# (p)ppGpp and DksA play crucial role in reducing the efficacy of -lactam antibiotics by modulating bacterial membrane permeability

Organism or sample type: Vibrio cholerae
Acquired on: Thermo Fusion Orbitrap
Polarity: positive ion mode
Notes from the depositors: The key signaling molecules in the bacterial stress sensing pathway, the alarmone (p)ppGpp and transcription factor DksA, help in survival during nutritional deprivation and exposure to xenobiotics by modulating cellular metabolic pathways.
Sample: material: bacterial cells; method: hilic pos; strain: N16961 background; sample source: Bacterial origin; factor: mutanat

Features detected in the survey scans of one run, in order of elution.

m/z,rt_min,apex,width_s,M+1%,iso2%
429.1384,6.47,7.1e4,7,-,-
246.1272,6.47,3.1e4,7,-,-
472.8816,6.47,2.7e4,16,-,-
456.9078,6.47,2.2e4,12,-,-
570.8587,6.47,1.9e4,16,-,-
554.8848,6.47,1.8e4,12,-,-
413.1644,6.47,1.6e4,7,-,-
360.9783,6.47,1.2e4,53,-,-
706.7918,6.47,1.1e4,9,-,-
329.0859,6.47,1.1e4,7,-,-
467.0944,6.47,1.0e4,7,-,-
217.1070,6.47,9.8e3,50,-,-
436.9237,6.47,8.8e3,12,-,-
690.8177,6.47,8.6e3,11,-,-
187.1264,6.47,7.7e3,35,-,-
218.9843,6.47,7.7e3,27,-,-
427.0953,6.50,7.5e4,7,-,-
111.0554,6.50,5.4e4,35,-,-
176.8941,6.50,4.7e4,23,-,-
180.0867,6.50,3.1e4,9,-,-
506.7827,6.50,2.9e4,12,-,-
490.8086,6.50,2.0e4,11,-,-
256.8989,6.50,1.9e4,14,-,-
392.8317,6.50,1.9e4,12,-,-
272.8729,6.50,1.9e4,16,-,-
246.0795,6.50,1.7e4,11,-,-
525.2600,6.50,1.6e4,9,-,-
465.0514,6.50,1.5e4,9,-,-
291.9070,6.50,1.4e4,12,-,-
200.9966,6.50,1.3e4,32,-,-
546.7365,6.50,1.2e4,12,-,-
253.9512,6.50,1.1e4,20,-,-
592.8406,6.50,9.7e3,9,-,-
234.9566,6.50,9.5e3,23,-,-
626.7420,6.50,9.0e3,9,-,-
530.7629,6.50,8.0e3,7,-,-
370.8408,6.50,6.4e3,23,-,-
424.7692,6.50,6.2e3,12,-,-
288.8363,6.50,6.1e3,23,-,-
160.9202,6.50,6.1e3,21,-,-
323.2986,6.50,5.9e3,35,-,-
718.6271,6.50,5.7e3,7,-,-
158.9220,6.53,8.0e4,32,-,-
544.7386,6.53,4.8e4,11,-,-
430.7876,6.53,4.7e4,14,-,-
528.7646,6.53,3.8e4,12,-,-
264.0900,6.53,3.8e4,11,-,-
358.1012,6.53,3.5e4,7,-,-
312.8269,6.53,3.0e4,18,-,-
408.8057,6.53,2.8e4,14,-,-
582.6948,6.53,2.5e4,12,-,-
414.8137,6.53,2.0e4,14,-,-
296.8530,6.53,1.7e4,16,-,-
664.6980,6.53,1.6e4,14,-,-
680.6721,6.53,1.5e4,11,-,-
512.7906,6.53,1.4e4,12,-,-
432.7856,6.53,1.4e4,12,-,-
230.0424,6.53,1.3e4,16,-,-
550.7467,6.53,1.2e4,14,-,-
357.2497,6.53,1.2e4,11,-,-
175.1329,6.53,1.0e4,262,-,-
139.1230,6.53,9.2e3,14,-,-
608.8147,6.53,8.9e3,14,-,-
702.6538,6.53,8.8e3,12,-,-
648.7235,6.53,7.0e3,9,-,-
172.1526,6.53,6.8e3,34,-,-
642.7163,6.53,6.8e3,11,-,-
309.2466,6.53,6.7e3,37,-,-
274.2459,6.53,6.3e3,32,-,-
446.7615,6.56,5.3e4,16,-,-
278.8809,6.56,2.4e4,21,-,-
566.7206,6.56,1.9e4,14,-,-
142.9481,6.56,1.6e4,34,-,-
484.7174,6.56,1.6e4,20,-,-
400.9413,6.56,1.2e4,30,-,-
454.8711,6.56,1.1e4,34,-,-
283.2244,6.56,1.1e4,41,-,-
290.2690,6.56,7.1e3,46,-,-
115.0503,6.56,6.5e3,34,-,-
446.2386,6.56,6.5e3,23,-,-
604.6764,6.56,6.4e3,9,-,-
384.8657,6.56,6.2e3,7,-,-
686.6794,6.56,5.7e3,7,-,-
552.8480,6.56,5.6e3,7,-,-
468.7435,6.59,2.2e4,18,-,-
254.1612,6.59,2.2e4,7,-,-
422.7172,6.59,1.7e4,32,-,-
448.7596,6.59,1.6e4,14,-,-
386.7589,6.59,1.3e4,28,-,-
169.1336,6.59,1.2e4,197,-,-
452.7695,6.59,1.2e4,11,-,-
316.8368,6.59,1.1e4,30,-,-
480.6758,6.59,8.7e3,28,-,-
542.6763,6.59,8.7e3,23,-,-
334.8088,6.59,8.5e3,27,-,-
116.0819,6.59,8.3e3,14,-,-
438.8972,6.59,8.2e3,28,-,-
568.7185,6.59,7.5e3,9,-,-
382.8500,6.59,6.4e3,18,-,-
470.7417,6.59,6.0e3,23,-,-
118.1227,6.59,5.9e3,12,-,-
560.6479,6.59,5.8e3,9,-,-
416.9152,6.62,2.7e4,21,-,-
332.8107,6.62,2.7e4,32,-,-
368.7875,6.62,2.5e4,27,-,-
384.7613,6.62,2.4e4,27,-,-
164.1282,6.62,1.8e4,7,-,-
424.7149,6.62,1.6e4,23,-,-
408.7410,6.62,1.5e4,30,-,-
101.0598,6.62,1.4e4,253,-,-
370.7849,6.62,1.4e4,27,-,-
390.7693,6.62,1.2e4,27,-,-
205.0860,6.62,9.4e3,43,-,-
282.2217,6.62,8.7e3,55,-,-
504.7203,6.62,7.5e3,18,-,-
230.9432,6.62,7.3e3,18,-,-
442.8712,6.62,6.8e3,12,-,-
520.6944,6.62,6.5e3,16,-,-
558.6499,6.62,6.4e3,7,-,-
290.9643,6.62,5.6e3,12,-,-
164.1363,6.62,5.4e3,34,-,-
174.8865,6.62,5.4e3,7,-,-
210.1700,6.65,2.3e4,227,-,-
406.7433,6.65,2.2e4,30,-,-
186.1601,6.65,2.0e4,11,-,-
129.1387,6.65,1.9e4,20,-,-
130.0976,6.65,1.8e4,62,-,-
141.1638,6.65,1.3e4,115,-,-
304.1616,6.65,1.2e4,7,-,-
198.0042,6.65,1.0e4,18,-,-
537.1659,6.65,7.1e3,32,-,-
684.2029,6.65,6.9e3,34,-,-
298.0089,6.65,6.7e3,21,-,-
269.2112,6.65,6.7e3,34,-,-
466.6994,6.65,6.5e3,21,-,-
276.1959,6.65,5.8e3,27,-,-
242.0425,6.65,5.7e3,11,-,-
125.1074,6.65,5.5e3,34,-,-
215.2230,6.68,5.5e4,39,13,-
74.0602,6.68,3.0e4,62,-,-
180.9040,6.68,2.1e4,32,-,-
172.9564,6.68,9.8e3,25,-,-
153.9790,6.68,7.7e3,35,-,-
334.3034,6.68,7.3e3,35,-,-
116.0166,6.68,6.8e3,43,-,-
526.7022,6.68,6.7e3,21,-,-
98.9755,6.68,6.6e3,34,-,-
337.3143,6.68,6.5e3,43,-,-
487.1659,6.71,4.3e4,7,-,-
527.1584,6.71,4.2e4,7,-,-
325.1130,6.71,3.8e4,7,-,-
679.0652,6.71,3.7e4,7,-,-
505.1763,6.71,2.6e4,7,-,-
617.0650,6.71,2.2e4,7,-,-
418.2298,6.71,2.0e4,7,-,-
663.0915,6.71,1.6e4,7,-,-
276.1554,6.71,9.8e3,7,-,-
601.0909,6.71,9.5e3,7,-,-
256.2636,6.71,5.5e3,23,-,-
168.1496,6.74,5.4e4,14,12,-
419.3157,6.74,5.1e4,126,30,-
289.2738,6.74,2.5e4,92,-,-
132.1150,6.74,1.0e4,7,-,-
161.1285,6.74,9.5e3,9,-,-
257.2476,6.74,7.0e3,35,-,-
284.2948,6.74,6.0e3,34,-,-
123.0918,6.74,6.0e3,39,-,-
142.0350,6.74,5.8e3,32,-,-
100.0758,6.77,8.1e4,9,-,-
347.1926,6.77,4.2e4,7,-,-
173.9848,6.77,2.2e4,37,-,-
146.1652,6.77,1.4e4,35,-,-
272.8080,6.77,1.4e4,28,-,-
352.8135,6.77,9.8e3,27,-,-
264.2534,6.77,9.7e3,96,-,-
84.0809,6.77,8.1e3,32,-,-
464.7021,6.77,5.9e3,21,-,-
496.6499,6.77,5.6e3,23,-,-
256.8339,6.77,5.4e3,14,-,-
362.7143,6.80,1.4e4,28,-,-
254.8365,6.80,1.3e4,28,-,-
139.1482,6.80,8.9e3,53,-,-
309.1081,6.80,8.8e3,7,-,-
158.0965,6.80,7.7e3,46,-,-
122.0714,6.80,6.5e3,12,-,-
317.1150,6.80,6.1e3,14,-,-
214.8499,6.83,3.2e4,42,-,-
288.7819,6.83,1.8e4,32,-,-
346.7404,6.83,1.6e4,27,-,-
198.8760,6.83,1.2e4,32,-,-
308.7845,6.83,1.1e4,27,-,-
482.6732,6.83,1.0e4,27,-,-
324.7585,6.83,9.9e3,25,-,-
215.1254,6.83,9.3e3,34,-,-
252.1806,6.83,8.2e3,211,-,-
404.6989,6.83,7.1e3,25,-,-
452.3219,6.83,7.0e3,37,-,-
144.1384,6.83,6.6e3,11,-,-
422.6705,6.83,6.3e3,16,-,-
388.3423,6.83,6.0e3,25,-,-
